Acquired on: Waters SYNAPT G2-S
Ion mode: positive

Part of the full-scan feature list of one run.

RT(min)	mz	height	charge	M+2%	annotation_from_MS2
9.49	541.3431	4.3e4	-	-
9.49	563.3566	3.6e4	-	-
9.49	519.3302	3.4e4	2	-
9.49	585.3695	2.4e4	2	-
9.49	560.8783	2.1e4	2	-
9.49	497.3179	2.1e4	2	-
9.49	538.8648	2.0e4	2	-
9.49	453.2918	2.0e4	2	-
9.49	549.3299	1.8e4	-	-
9.49	297.2400	1.7e4	-	-
9.49	582.8911	1.5e4	-	-
9.49	431.2790	1.5e4	2	-
9.49	516.8526	1.4e4	-	-
9.49	812.5185	1.4e4	1	-
9.49	527.3175	1.3e4	-	-
9.49	303.2318	1.2e4	-	-
9.49	593.3561	9.2e3	-	-
9.49	461.2777	6.1e3	-	-
9.49	530.8689	4.4e3	-	-
9.49	817.5579	2.6e3	-	-
9.49	801.6805	2.6e3	1	-
9.55	524.3705	7.0e6	1	6	LPC 18:0, C26H54NO7P [M+H]+
9.55	546.3514	9.4e5	1	4	LPC 18:0, C26H54NO7P [M+Na]+
9.55	506.3593	1.9e5	-	-
9.55	184.0736	7.6e4	-	-
9.55	104.1072	5.9e4	-	-
9.55	839.5685	3.2e4	-	-
9.55	795.5421	2.6e4	-	-
9.55	475.3047	1.8e4	-	-
9.55	564.3267	1.6e4	-	-
9.55	811.5158	1.5e4	-	-
9.55	790.5863	9.9e3	-	-
9.63	550.3855	3.2e5	-	-	LPC 20:1, C28H56NO7P [M+H]+
9.63	482.3229	1.7e5	1	-
9.63	663.4633	6.6e4	1	-
9.63	619.4371	6.5e4	1	-
9.63	707.4891	4.9e4	1	-
9.63	575.4104	4.3e4	1	-
9.63	464.3125	4.0e4	1	-
9.63	751.5158	3.5e4	1	10
9.63	341.3047	2.9e4	-	-
9.63	679.4369	2.7e4	1	-
9.63	687.4937	2.5e4	1	-
9.63	504.3050	2.5e4	1	-
9.63	658.5077	2.4e4	1	-
9.63	635.4111	2.3e4	1	-
9.63	703.4683	2.1e4	-	-
9.63	723.4635	2.1e4	1	-
9.63	614.4817	2.0e4	1	-
9.63	702.5343	1.7e4	-	-
9.63	746.5603	1.7e4	-	-
9.63	767.4898	1.6e4	1	24
9.63	570.4560	1.4e4	-	-
9.63	818.6073	1.3e4	1	-
9.63	642.5128	1.2e4	1	-
9.63	686.5382	1.1e4	-	-
9.63	730.5653	1.0e4	-	-
9.63	508.3380	9.1e3	-	-
9.63	774.5918	6.4e3	-	-
9.63	665.5124	6.4e3	1	-
9.63	664.4157	6.0e3	-	-
9.63	337.2736	4.1e3	-	-
9.63	771.5705	3.5e3	-	-
9.69	804.5497	8.9e5	1	-
9.69	806.5638	3.8e5	1	-
9.69	808.5821	3.6e5	1	11
9.69	732.5520	2.4e5	1	11
9.69	754.5336	1.9e5	1	14
9.69	830.5647	1.9e5	1	14
9.69	820.5237	1.6e5	1	-
9.69	822.5359	7.2e4	-	-
9.69	650.4371	5.9e4	-	-
9.69	443.3332	4.7e4	1	-
9.69	487.3592	4.2e4	-	-
9.69	820.5832	3.8e4	1	14
9.69	846.5386	3.7e4	1	21
9.69	770.5069	3.4e4	1	9
9.69	399.3073	3.3e4	1	-
9.69	531.3852	3.2e4	-	-
9.69	834.6019	2.4e4	1	13
9.69	842.5654	2.3e4	1	15
9.69	745.4761	2.3e4	1	-
9.69	355.2814	1.7e4	-	-
9.69	828.5489	1.5e4	1	-
9.69	824.5475	1.5e4	1	-
9.69	591.3849	1.5e4	1	12
9.69	792.5875	1.4e4	-	-
9.69	747.4887	9.2e3	-	-
9.69	598.4873	8.9e3	1	-
9.69	814.5699	8.2e3	-	-
9.69	503.3325	7.8e3	-	-
9.69	698.4354	6.8e3	-	-
9.69	844.5245	5.6e3	1	-
9.69	170.0966	5.5e3	-	-
9.69	728.5173	5.5e3	-	-
9.69	459.3066	5.4e3	-	-
9.69	812.6123	5.3e3	1	-
9.69	778.5331	5.0e3	1	-
9.69	761.4512	4.8e3	-	-
9.69	837.6802	4.7e3	1	-
9.69	415.2811	4.2e3	-	-
9.69	676.4543	3.6e3	-	-
9.76	311.2554	1.4e4	-	-
9.76	706.5358	6.8e3	1	-
9.84	784.5815	5.3e5	1	15
9.84	269.2264	1.4e5	-	-
9.84	758.5210	6.2e3	1	-
9.84	510.3900	5.1e3	-	-
9.84	793.5514	5.0e3	-	-
9.84	175.1483	4.0e3	-	-
9.84	780.5038	3.1e3	-	-
9.84	580.3598	2.4e3	-	-
9.90	758.5676	2.7e6	1	10	C42H81NO8P+
9.90	780.5497	1.3e6	1	-	C42H80NNaO8P+
9.90	796.5237	2.5e5	1	16
9.90	369.3512	7.8e4	1	-	C27H45+
9.90	721.4754	2.8e4	1	12
9.90	538.3854	2.0e4	1	-
9.90	560.3667	8.4e3	-	-
9.90	737.4501	7.0e3	1	-
9.90	597.4830	2.9e3	-	-
9.90	575.5015	2.8e3	-	-
9.90	759.6455	2.6e3	2	-
9.98	678.4681	1.6e4	-	-
10.04	770.0610	2.5e3	-	-
10.18	740.5204	1.5e4	1	-	PE 36:4, C41H74NO8P [M+H]+
10.18	703.5724	9.0e3	1	11
10.18	781.0503	9.0e3	1	-
10.18	599.5011	2.8e3	1	-
10.32	780.5500	1.4e6	1	11
10.32	796.5235	3.0e5	1	-
10.32	754.5329	9.9e3	1	-
10.32	552.4005	6.2e3	1	-
10.32	725.5557	5.7e3	1	-
10.32	805.5543	4.0e3	-	-
10.32	597.4833	3.4e3	-	-
10.32	723.4850	3.2e3	-	-
10.32	738.4540	3.1e3	-	-
10.32	770.5111	2.5e3	-	-
10.38	848.5371	3.1e4	1	-
10.38	826.5231	1.3e4	-	-
10.38	824.5468	1.1e4	-	-
10.38	804.5058	4.1e3	1	-
10.46	724.4448	3.9e4	-	-
10.46	758.5058	2.7e4	1	3
10.46	760.9859	2.1e4	-	-
10.46	694.4441	9.5e3	-	-
10.46	782.4954	7.3e3	-	-
10.46	284.2947	5.3e3	-	-
10.46	780.5025	4.3e3	1	-
10.46	759.4995	2.6e3	2	-
10.52	762.5019	3.8e3	-	-
10.60	810.5979	1.3e4	1	12
10.60	796.5829	7.7e3	1	-
10.60	832.5779	7.5e3	1	-
10.60	818.5638	4.9e3	1	-
10.60	794.6017	3.6e3	1	-
10.66	822.5384	1.1e4	-	-
10.71	834.5987	1.1e5	1	14	PC 40:6, C48H84NO8P [M+H]+
10.93	823.5423	6.4e3	-	-
10.93	824.5236	3.1e3	-	-
10.99	676.4090	7.2e3	-	-
10.99	671.4215	3.6e3	-	-
10.99	312.3265	3.1e3	-	-
11.07	639.7445	2.4e4	-	-
11.07	645.4043	1.5e4	-	-
11.07	605.3986	8.1e3	-	-
11.07	633.4317	7.3e3	-	-
11.07	606.3693	5.2e3	-	-
11.13	826.5135	6.9e4	-	-
11.13	848.5273	6.1e4	1	-
11.13	818.5258	5.1e4	-	-
11.13	838.5608	4.8e4	-	-
11.13	816.5477	4.6e4	-	-
11.13	834.4999	4.3e4	-	-
11.13	804.4994	2.9e4	2	-
11.13	824.5376	2.6e4	-	-
11.13	796.5150	2.5e4	-	-
11.13	846.5511	2.5e4	-	-
11.13	581.3790	2.3e4	-	-
11.13	812.4878	1.7e4	-	-
11.13	830.5667	1.7e4	-	-
11.13	802.5282	1.3e4	1	-
11.13	820.5349	3.1e3	-	-
11.19	760.4740	9.7e4	-	-
11.19	750.0082	7.9e4	-	-
11.19	782.4867	6.9e4	-	-
11.19	772.5203	5.5e4	-	-
11.19	774.5004	5.3e4	-	-
11.19	738.4607	4.8e4	2	-
11.19	764.5267	2.4e4	-	-
11.19	731.4780	1.5e4	-	-
11.19	783.5620	1.3e4	-	-
11.19	716.4480	9.6e3	-	-
11.19	781.5123	6.5e3	-	-
11.19	763.5062	3.6e3	-	-
11.27	664.4350	7.5e4	-	-
11.27	694.4348	4.7e4	-	-
11.27	650.4086	4.4e4	-	-
11.27	642.4218	3.9e4	-	-
